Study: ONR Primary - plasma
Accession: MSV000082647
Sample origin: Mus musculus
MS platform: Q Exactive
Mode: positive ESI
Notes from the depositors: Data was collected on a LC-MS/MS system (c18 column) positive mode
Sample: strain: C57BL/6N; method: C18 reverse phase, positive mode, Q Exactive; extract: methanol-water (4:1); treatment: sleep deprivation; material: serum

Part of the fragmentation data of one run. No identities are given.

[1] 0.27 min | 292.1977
60.0561 5
70.0654 3
80.9480 2
116.0707 4
118.0863 100
119.0899 2
134.0189 3
140.0682 38
158.0926 2
159.0278 7
160.0322 3
164.0294 2
175.1190 48
176.0408 8

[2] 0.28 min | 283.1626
80.9480 5
96.9218 2
140.0682 53
150.0776 6
166.0840 100
167.0872 3
283.1627 14

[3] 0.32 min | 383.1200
62.9822 4
80.9481 12
82.9452 3
132.9874 7
135.0030 4
140.0681 23
154.9690 3
164.9310 4
169.9858 14
174.0142 5
174.9980 3
191.0400 8
194.0221 11
203.0527 100
214.0064 7
214.9905 3
234.9808 4
236.9982 14

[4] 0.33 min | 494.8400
80.9480 100
82.9452 21
104.1070 25
134.0332 7
154.9696 11
164.9304 36
169.9858 53
191.0405 25
198.8624 13
203.0140 12
206.9410 42
212.9723 8
221.0185 22
226.0450 29
245.9728 7
280.0919 27
280.9648 6
289.0399 7

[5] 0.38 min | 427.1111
84.0446 4
112.0394 2
122.0271 7
130.0499 16
131.0452 3
145.0607 3
153.9990 2
159.0278 100
160.0313 2
177.0329 19
195.0261 3
231.0437 12
235.0205 6
291.0695 28
292.0737 3
298.0522 15

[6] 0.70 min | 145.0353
62.9295 15
78.9971 2
84.9598 62
85.0285 3
85.9631 2
97.0076 6
100.1120 26
102.9702 7
103.9555 7
104.0085 4
120.0237 2
121.9661 66
122.0192 100
125.9862 3
135.9819 2
136.0349 3
145.0353 15

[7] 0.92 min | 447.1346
56.9652 5
74.0602 5
97.9786 3
129.1022 4
130.0648 3
174.0214 3
181.0559 3
192.0335 4
211.9446 3
243.0440 6
261.0547 100
262.0549 3
279.0637 30
284.0699 19
402.1123 5
430.1058 5
447.1343 20

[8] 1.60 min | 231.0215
72.9374 9
81.0338 15
84.9600 8
105.0334 100
134.0601 18
136.1468 4
146.9742 5
175.0300 4
182.9738 31
193.9906 4
200.9844 8
209.9846 33
214.1453 4
227.9958 8

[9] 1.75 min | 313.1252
51.9674 5
66.9620 6
84.9599 12
89.0596 8
91.8745 6
174.8993 8
192.9111 13
248.9009 29
266.9116 12
290.8742 8
313.1253 100

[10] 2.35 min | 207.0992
84.9598 100
102.9702 11
120.9810 3
125.9863 26
143.9967 25
167.0128 6
184.9688 3
190.0321 4
207.0992 10

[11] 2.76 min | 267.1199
63.9958 4
83.0797 4
97.0650 5
179.0686 9
188.9262 7
248.1632 7
249.1609 33
267.1203 100

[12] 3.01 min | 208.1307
84.9598 100
102.9703 11
120.9809 2
125.9862 23
143.9968 22
167.0125 6
208.1310 6

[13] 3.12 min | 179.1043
56.9653 100
70.9807 2
97.9913 57
116.0019 19
119.0490 2
139.0177 6
155.9748 5
179.1052 3

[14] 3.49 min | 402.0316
89.0597 3
213.0078 3
299.0585 15
317.0701 8
333.0621 2
340.0866 3
361.0053 29
362.0096 4
379.0158 100
380.0190 4
397.0264 7
402.0315 25

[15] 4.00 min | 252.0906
71.0495 27
81.0700 28
93.0702 34
95.0857 28
123.0806 29
189.0068 100
247.0853 55

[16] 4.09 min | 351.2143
90.0118 4
127.1065 4
286.1799 7
290.2120 16
291.2161 5
318.2061 100
319.2097 40
329.0926 6
333.2040 5
351.2149 84

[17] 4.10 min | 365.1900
191.9578 7
194.1165 11
206.9297 9
276.7826 8
277.1402 9
314.2113 30
315.2160 9
318.2416 9
332.2208 49
333.2257 16
346.2380 100
347.2396 48
365.1950 92

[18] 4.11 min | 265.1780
58.0657 5
60.0443 3
79.0548 5
81.0337 5
81.0699 5
83.0854 5
95.0491 6
95.0857 6
99.0438 5
123.0809 7
136.1423 4
163.1125 6
265.1773 100

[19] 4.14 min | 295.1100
56.9654 3
84.9598 3
97.1015 2
183.0337 7
201.0436 17
211.0278 13
227.0234 25
229.0390 9
237.0083 2
245.0343 8
250.0397 3
255.0176 49
255.0909 16
273.0282 100
273.1002 21
276.1964 4
278.0341 4
291.1116 16

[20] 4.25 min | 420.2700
91.8864 4
194.0530 4
274.2155 39
420.2744 100

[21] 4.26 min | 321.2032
58.0657 2
81.0697 3
230.2859 3
239.0951 19
257.1058 100
258.1089 4
275.1157 25
280.1220 25
295.8681 3
304.2261 10
321.2000 71

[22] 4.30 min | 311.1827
67.0547 8
81.0702 12
84.9598 10
85.0287 12
93.0701 14
95.0856 21
109.1016 9
121.0650 7
156.0118 12
163.1356 6
261.0634 7
275.2010 7
288.9296 8
289.0598 11
293.2081 12
311.1834 100

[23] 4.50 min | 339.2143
53.0160 2
84.9599 3
94.0104 2
109.1009 2
339.2147 100

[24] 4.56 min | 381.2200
50.9926 67
64.9266 72
80.9479 100

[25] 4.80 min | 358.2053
56.9653 3
69.0707 2
81.0702 3
95.0854 3
97.1016 3
173.8121 3
240.2338 3
266.7815 2
317.1783 67
318.1824 9
335.1885 100
336.1924 3
349.2043 3
353.2012 14
358.2017 25

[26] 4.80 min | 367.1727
63.9979 4
66.0613 4
150.1508 4
183.1871 4
221.7700 4
367.1709 100

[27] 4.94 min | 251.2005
71.0859 24
81.0701 32
93.0698 21
95.0856 47
97.0648 21
99.0803 19
107.0854 22
109.1014 36
121.1012 30
133.1015 19
135.1172 24
137.0963 43
155.1069 34
175.1483 21
191.1422 19
215.1798 24
233.1898 45
251.1982 100

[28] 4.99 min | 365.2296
66.9828 5
74.9926 5
93.0699 7
96.1166 6
107.1407 6
193.8773 6
293.2568 7
365.2299 100

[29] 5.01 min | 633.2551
89.0598 8
133.0860 3
187.0862 3
188.0710 3
190.0869 4
205.0977 4
225.1022 3
255.1137 15
271.1091 4
271.1440 4
283.1071 4
286.1311 3
299.1384 100
300.1429 10
301.1160 3
427.1508 4
429.1673 8
633.2550 12

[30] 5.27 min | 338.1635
57.0706 12
84.9599 20
93.0707 10
138.0222 22
154.9232 12
232.9285 31
275.9783 13
278.2463 16
297.1373 53
315.1470 100
320.2264 14
326.7928 12
333.1573 50
334.1609 13
338.1636 20

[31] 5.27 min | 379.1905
82.0653 9
93.0701 2
95.0306 2
109.9717 2
140.0250 2
155.9479 2
230.2041 2
262.2526 32
263.2559 15
279.1273 5
297.1362 32
315.1471 100
316.1507 5
320.1508 3
333.1580 93
334.1619 5
338.1641 25
356.1754 21

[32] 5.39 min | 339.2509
75.0302 5
84.9598 10
85.0652 6
95.0852 8
115.8410 6
119.0859 7
205.1907 6
248.2611 7
281.1190 9
298.1421 8
339.2513 100

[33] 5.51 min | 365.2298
63.8923 1
71.0708 1
193.0831 1
283.1574 2
299.1529 2
300.1554 6
301.1663 2
318.0136 1
330.7441 1
332.2573 2
365.2294 100

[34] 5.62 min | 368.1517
79.8933 50
85.0285 100
107.0851 58
167.0930 59
351.1571 66

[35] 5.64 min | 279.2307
57.0704 13
67.0546 65
69.0702 19
79.0544 13
81.0700 100
93.0699 26
95.0855 91
107.0854 20
109.1012 45
121.1012 27
123.1167 24
133.1014 13
135.1166 21
137.1326 20
147.1168 15
149.1325 14
173.1327 11
261.2194 25

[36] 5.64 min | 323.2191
69.0700 3
74.9312 6
81.0700 5
83.0853 3
93.0700 3
95.0854 4
107.0861 4
115.9580 4
121.1010 3
123.1168 5
135.1169 5
155.0314 7
159.8284 3
236.8252 3
254.8350 5
277.1403 5
305.2475 3
323.2190 100

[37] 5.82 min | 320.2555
54.9434 1
69.0701 1
76.9956 1
77.9222 1
78.8879 1
84.9599 1
93.0693 1
107.0489 2
123.0806 1
261.1842 2
302.2097 2
303.2299 2
320.2569 100

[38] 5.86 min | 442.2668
95.0857 3
406.2927 100
407.2956 12
442.2694 17

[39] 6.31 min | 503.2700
86.0965 6
363.2885 4
467.2976 100
468.3014 12
503.2740 15

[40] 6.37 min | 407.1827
95.0855 1
129.0520 1
184.0756 1
273.1089 1
323.1297 2
325.1458 12
326.1482 1
343.1565 13
344.1606 1
366.1733 6
384.1605 2
407.1829 100

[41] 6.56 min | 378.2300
71.0859 3
81.0700 4
115.1543 3
121.1024 3
241.1113 19
295.1589 28
296.1620 5
313.1676 26
314.1726 13
319.1942 50
336.1894 6
336.3025 3
337.2050 100
338.2095 8
355.2154 73
356.2185 5
360.2222 7
378.2270 26

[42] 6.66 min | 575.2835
89.0599 1
107.0082 1
142.9387 5
149.8286 1
151.0344 1
180.1149 1
195.0600 1
239.0866 2
455.3338 13
456.3366 1
495.3273 3
514.1577 1
575.2834 100

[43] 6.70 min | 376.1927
67.0546 2
78.0835 2
119.0850 2
201.0365 2
265.1321 2
283.1134 3
331.1357 4
333.1516 16
335.1660 100
336.1684 5
340.3561 3
353.1732 20
376.1921 24

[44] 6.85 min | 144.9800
62.9294 22
103.9555 15
121.9661 100
122.0191 2
131.9616 2
144.9820 15

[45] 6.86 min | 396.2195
71.0855 2
81.0700 3
119.0852 3
121.1012 4
147.0373 2
331.1349 3
333.1510 9
335.1662 39
337.1820 100
338.1865 10
353.1776 9
355.1520 3
355.1929 65
360.3202 3
376.1934 5
378.2079 39
379.2105 3
379.3158 3

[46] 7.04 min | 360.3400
184.2065 4
186.2217 2
319.2248 25
320.2280 4
324.3623 94
325.3655 13
360.3392 100

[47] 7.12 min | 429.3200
57.0340 27
67.0546 31
69.0339 70
69.0702 30
81.0339 25
81.0700 45
83.0492 51
83.0857 29
95.0855 59
97.1011 16
109.1011 17
111.0442 37
121.1009 29
129.0545 78
135.1172 31
353.1788 27
371.1872 42
429.3185 100

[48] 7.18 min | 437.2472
70.9580 3
72.9374 5
151.0205 3
165.0360 3
173.0109 7
189.0058 7
215.0363 12
215.0567 4
271.0843 6
335.1659 20
337.1820 100
338.1825 11
355.1931 72
356.1961 8
372.1919 6
373.1946 9
378.2096 36
396.2078 6

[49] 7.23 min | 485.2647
449.2889 100
450.2930 5
485.2630 21

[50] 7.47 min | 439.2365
89.0598 5
95.0857 3
133.0858 3
239.1487 3
319.1940 100
320.1973 11
337.2047 74
338.2082 7
360.2209 36
361.2227 4
393.2298 12

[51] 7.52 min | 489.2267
105.0699 100
106.0729 2
119.0493 12
211.0934 11
317.1794 7
447.1367 5
451.3024 5

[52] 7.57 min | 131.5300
77.9989 29
78.9990 5
87.0041 100
88.0042 90
89.0019 20
94.0118 6
95.0120 6
96.0093 6
97.0095 26
98.0072 6
99.0136 5
100.0142 4
110.0200 18
111.0201 27
112.0178 6
113.9636 35
115.9640 15
116.9720 4

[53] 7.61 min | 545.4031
67.0548 5
80.9482 5
100.9685 4
104.1069 10
115.1051 5
117.1145 4
184.0724 10
198.9503 5
239.0135 5
330.7312 6
349.0487 6
448.2476 6
545.4022 100

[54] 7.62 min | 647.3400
59.0496 7
80.9480 6
89.0597 12
332.8778 6
441.9661 8
527.3936 10
647.3388 100

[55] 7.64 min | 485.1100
171.0679 5
357.9335 6
485.1129 100

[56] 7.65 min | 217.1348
57.0704 10
71.0858 3
125.9538 25
133.1013 4
133.9291 11
134.9538 57
135.9264 80
151.9397 17
152.9400 4
152.9645 78
153.9369 100
167.9531 4
170.9750 8
171.9474 9
174.9545 3
175.9803 32
176.0806 4
176.9527 44

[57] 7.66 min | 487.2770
57.0704 12
263.0464 16
313.2047 7
319.1092 24
331.2159 2
375.1721 36
376.1750 2
431.2348 6
451.3029 100
452.3065 12

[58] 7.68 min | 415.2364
119.0853 4
295.1939 10
313.2045 49
314.2086 3
331.2156 16
336.2211 10
354.2321 3
369.2324 3
376.3185 100
377.3220 55
378.3250 13
415.2406 5

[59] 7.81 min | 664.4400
55.9348 5
72.9374 7
89.0597 2
90.9476 7
113.9635 3
128.9631 2
164.9993 2
178.9789 6
227.0519 2
354.2090 14
360.2323 2
381.1528 5
382.1679 7
382.2076 5
383.1665 100
383.2112 5
384.1705 12
592.4396 6

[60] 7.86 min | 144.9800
62.9294 23
103.9555 20
121.9661 100
131.9616 3
144.9821 13

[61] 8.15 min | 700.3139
659.2870 100
660.2900 14
700.3152 10

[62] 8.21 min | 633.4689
57.0340 5
59.0498 4
69.9500 5
80.9481 7
83.9704 5
84.8782 4
85.8852 4
89.0595 7
173.8935 5
204.9100 4
319.2248 6
320.2564 7
337.2343 10
475.3734 5
633.4712 100

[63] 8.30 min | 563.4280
79.0907 1
95.0858 1
121.9170 1
276.9273 1
334.6690 1
339.2511 21
340.2523 3
561.6689 1
563.4287 100

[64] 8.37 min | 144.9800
62.9295 21
103.9555 22
121.9661 100
131.9616 4
144.9821 12

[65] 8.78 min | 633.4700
59.0496 26
244.0032 6
251.1244 8
353.2296 100
633.4762 51

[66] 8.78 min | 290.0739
86.0675 4
121.9663 18
124.9518 5
125.9973 9
150.9931 8
163.0177 7
166.9701 8
185.0854 4
248.1427 4
265.0424 21
267.0586 100
290.0747 40

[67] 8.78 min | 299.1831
55.0548 4
57.0704 10
67.8925 4
69.0704 8
71.0861 9
81.0703 8
83.0859 10
97.1015 6
127.9711 4
233.8985 5
253.1768 5
257.2679 9
299.1827 100

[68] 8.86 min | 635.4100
59.0496 10
68.0693 4
81.0706 4
110.9033 4
125.8523 5
247.1318 5
248.1333 7
357.1997 6
381.1237 4
444.4521 6
635.4050 100

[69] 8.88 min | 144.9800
62.9295 25
103.9556 23
121.9662 100
131.9617 4
144.9822 13

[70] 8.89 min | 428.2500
62.9296 7
81.0702 4
95.0859 2
103.9556 10
121.9662 100
144.9822 84
162.9695 15
162.9811 4
165.0912 10
176.9972 3
191.0127 3
194.9589 8
205.0291 9
219.0444 7
233.0600 8
247.0752 4
287.1800 8
359.0298 4

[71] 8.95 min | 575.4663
67.0546 36
69.0704 28
71.0859 31
81.0700 66
83.0857 34
93.0698 24
95.0856 80
97.1013 37
107.0857 26
109.1012 47
121.1012 32
123.1168 36
125.0961 33
133.1013 26
145.1013 26
389.3415 27
557.4569 46
575.4707 100

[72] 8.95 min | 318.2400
68.0027 3
91.0541 6
100.1117 3
100.1233 3
107.9522 3
153.9367 4
183.1754 3
224.8512 4
253.8625 6
295.0895 4
318.2411 100

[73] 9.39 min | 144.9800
62.9295 23
103.9555 19
121.9661 100
131.9616 3
144.9821 14

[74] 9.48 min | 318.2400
53.0599 5
68.0426 8
68.9849 5
135.9271 7
318.2417 100
